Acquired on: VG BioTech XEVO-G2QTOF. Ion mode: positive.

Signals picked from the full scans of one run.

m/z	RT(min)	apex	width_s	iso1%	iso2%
500.908	0.74	5.0e2	1	-	-
869.343	0.74	4.6e2	1	-	-
926.823	0.74	3.9e2	1	-	-
727.877	0.74	3.5e2	2	-	-
140.960	0.74	3.4e2	1	-	-
726.882	0.74	3.2e2	1	-	-
316.950	0.74	5.4e2	2	-	-
536.889	0.74	4.8e2	2	-	-
198.939	0.74	4.4e2	1	-	-
840.844	0.74	4.2e2	1	65	-
424.957	0.74	4.0e2	2	-	-
453.897	0.74	4.0e2	1	-	-
696.873	0.74	3.9e2	1	82	-
586.883	0.74	3.6e2	2	-	-
228.968	0.74	9.1e2	3	-	-
754.866	0.74	7.6e2	3	70	-
614.889	0.74	6.5e2	2	-	-
585.889	0.74	5.4e2	2	-	-
454.900	0.74	4.4e2	1	-	-
726.859	0.74	4.2e2	2	-	-
540.883	0.74	3.4e2	1	-	-
84.010	0.74	3.3e2	2	-	-
272.948	0.74	6.1e2	1	-	-
586.899	0.74	5.4e2	2	-	-
242.948	0.74	4.0e2	1	-	-
644.899	0.74	3.9e2	1	-	-
798.361	0.74	3.5e2	1	-	-
123.039	0.74	3.4e2	3	-	-
160.993	0.75	5.1e2	2	-	-
414.925	0.75	4.7e2	3	-	-
855.342	0.75	4.0e2	1	81	-
811.854	0.75	3.6e2	2	85	-
83.536	0.75	3.1e2	4	-	-
243.001	0.75	8.1e2	4	-	-
107.001	0.75	7.7e2	4	-	-
297.941	0.75	7.0e2	2	-	-
414.919	0.75	6.2e2	2	-	-
423.959	0.75	4.9e2	3	-	-
386.938	0.75	4.1e2	1	-	-
752.856	0.75	3.6e2	3	-	-
539.889	0.75	3.1e2	2	-	-
298.942	0.75	8.8e2	3	-	-
451.904	0.75	8.6e2	2	-	-
727.856	0.75	4.2e2	0	-	-
855.352	0.75	3.1e2	2	-	-
912.826	0.75	3.1e2	1	-	-
288.958	0.75	8.1e2	3	-	-
355.934	0.75	7.2e2	3	-	-
287.960	0.75	6.5e2	4	-	-
70.979	0.75	4.5e2	2	-	-
538.888	0.75	4.2e2	1	-	-
83.038	0.75	3.7e2	1	-	-
754.839	0.75	3.5e2	1	-	-
387.925	0.75	3.4e2	2	-	-
267.016	0.75	3.2e2	2	-	-
221.983	0.75	3.1e2	2	-	-
94.045	0.75	8.6e2	4	-	-
240.954	0.75	7.1e2	3	-	-
337.968	0.75	4.8e2	2	-	-
867.841	0.75	3.9e2	1	-	-
357.934	0.75	3.6e2	3	-	-
338.922	0.75	3.5e2	1	-	-
897.847	0.75	3.2e2	1	-	-
841.838	0.75	3.2e2	2	-	-
725.880	0.75	3.1e2	2	-	-
644.878	0.76	7.3e2	2	-	-
106.004	0.76	7.1e2	4	-	-
528.901	0.76	6.4e2	1	-	-
868.838	0.76	6.0e2	1	-	-
726.872	0.76	5.1e2	3	-	-
263.933	0.76	4.3e2	3	-	-
927.848	0.76	3.6e2	1	-	-
585.911	0.76	3.3e2	1	-	-
615.886	0.76	3.1e2	2	-	-
497.907	0.76	8.6e2	1	-	-
453.905	0.76	8.2e2	2	-	-
870.843	0.76	5.5e2	2	33	-
186.956	0.76	5.5e2	2	-	-
854.848	0.76	4.2e2	1	-	-
231.925	0.76	4.2e2	1	-	-
656.859	0.76	3.7e2	1	-	-
655.872	0.76	3.7e2	1	-	-
527.906	0.76	8.2e2	3	-	-
158.012	0.76	5.4e2	4	-	-
540.882	0.76	4.5e2	1	-	-
240.918	0.76	3.4e2	2	-	-
670.875	0.76	3.2e2	3	-	-
298.944	0.76	8.3e2	1	-	-
297.945	0.76	7.4e2	2	-	-
812.854	0.76	4.2e2	2	59	-
454.893	0.76	3.6e2	2	-	-
83.015	0.76	3.5e2	3	-	-
314.922	0.76	3.2e2	1	-	-
414.865	0.76	3.2e2	2	-	-
497.914	0.76	6.2e2	1	-	-
186.960	0.76	5.2e2	1	-	-
84.959	0.76	7.7e2	2	-	-
413.870	0.76	7.6e2	1	-	-
100.024	0.76	6.2e2	3	-	-
272.942	0.76	4.8e2	3	-	-
242.952	0.76	3.4e2	1	-	-
426.909	0.76	3.4e2	1	-	-
898.839	0.76	3.2e2	1	-	-
266.019	0.76	3.1e2	1	-	-
655.863	0.77	5.4e2	1	-	-
470.908	0.77	5.3e2	1	-	-
654.853	0.77	5.3e2	1	-	-
469.917	0.77	4.9e2	2	-	-
316.953	0.77	4.3e2	1	-	-
415.869	0.77	4.3e2	3	-	-
74.032	0.77	4.1e2	3	-	-
426.900	0.77	4.1e2	2	-	-
698.876	0.77	3.5e2	1	-	-
239.968	0.77	8.5e2	2	-	-
271.946	0.77	8.0e2	1	-	-
423.951	0.77	5.8e2	1	-	-
755.855	0.77	4.0e2	1	-	-
415.861	0.77	3.7e2	1	-	-
699.883	0.77	3.6e2	1	-	-
266.016	0.77	3.1e2	1	-	-
297.950	0.77	6.3e2	1	-	-
228.966	0.77	5.0e2	1	-	-
140.961	0.77	4.2e2	1	-	-
541.881	0.77	3.8e2	1	-	-
453.892	0.77	3.6e2	0	-	-
413.865	0.77	3.5e2	1	-	-
428.899	0.77	3.2e2	2	-	-
496.907	0.77	8.2e2	1	-	-
656.861	0.77	5.2e2	1	-	-
525.895	0.77	4.6e2	1	-	-
284.927	0.77	4.5e2	1	-	-
644.874	0.77	4.4e2	1	-	-
471.909	0.77	3.6e2	1	-	-
612.881	0.77	6.7e2	1	-	-
227.984	0.77	6.1e2	1	-	-
654.867	0.77	5.7e2	1	-	-
468.918	0.77	5.6e2	1	-	-
451.912	0.77	5.3e2	1	-	-
656.871	0.77	4.6e2	1	-	-
427.899	0.77	3.3e2	1	-	-
115.986	0.78	7.1e2	1	-	-
149.952	0.78	3.2e2	1	-	-
130.965	0.78	4.1e2	3	-	-
271.949	0.78	4.4e2	0	-	-
400.912	0.78	3.3e2	1	-	-
266.924	0.79	4.6e2	1	-	-
129.137	0.79	3.5e2	1	-	-
435.842	0.79	4.1e2	1	-	-
436.871	0.79	3.4e2	1	-	-
237.905	0.79	6.9e2	1	-	-
406.853	0.79	4.2e2	1	-	-
304.892	0.79	3.8e2	1	-	-
324.865	0.79	8.2e2	1	-	-
686.728	0.79	5.3e2	1	30	-
688.738	0.79	4.7e2	1	-	-
534.784	0.79	4.1e2	1	-	-
602.769	0.79	8.9e2	1	-	-
420.809	0.79	4.6e2	1	-	-
604.762	0.79	4.3e2	1	32	-
686.738	0.79	3.3e2	1	-	-
492.786	0.80	5.6e2	1	-	-
574.738	0.80	4.7e2	1	-	-
770.697	0.80	4.1e2	1	-	-
824.637	0.80	5.7e2	1	37	-
112.089	0.80	4.2e2	1	-	-
740.667	0.80	9.0e2	1	-	-
574.752	0.80	7.2e2	1	-	-
742.688	0.80	6.4e2	1	-	-
504.765	0.80	3.3e2	1	-	-
472.809	0.80	3.4e2	1	-	-
794.601	0.80	6.5e2	1	-	-
910.593	0.80	5.3e2	1	-	-
826.634	0.80	5.1e2	2	-	-
1063.507	0.81	3.5e2	1	-	-
936.556	0.81	3.5e2	1	-	-
324.857	0.81	3.2e2	1	-	-
1020.535	0.81	3.2e2	1	72	-
992.554	0.81	3.6e2	1	-	-
293.843	0.81	3.1e2	1	-	-
1007.535	0.81	4.3e2	2	-	-
796.590	0.81	3.3e2	1	-	-
912.570	0.81	3.1e2	1	-	-
1300.395	0.81	9.1e2	0	-	-
1130.442	0.81	7.5e2	2	-	-
1089.468	0.81	6.8e2	1	-	-
796.635	0.81	6.2e2	1	-	-
694.687	0.81	5.5e2	1	-	-
1382.342	0.81	5.1e2	1	-	-
444.796	0.81	4.9e2	1	-	-
998.527	0.81	4.6e2	2	-	-
358.831	0.81	5.0e2	1	-	-
1039.496	0.81	4.2e2	1	-	-
923.553	0.81	3.7e2	1	-	-
1414.340	0.81	3.2e2	1	-	-
1298.394	0.82	7.6e2	2	-	-
1302.378	0.82	6.4e2	2	-	-
528.767	0.82	4.5e2	2	-	-
997.532	0.82	4.5e2	1	-	-
1123.475	0.82	4.3e2	1	-	-
956.547	0.82	4.0e2	1	-	-
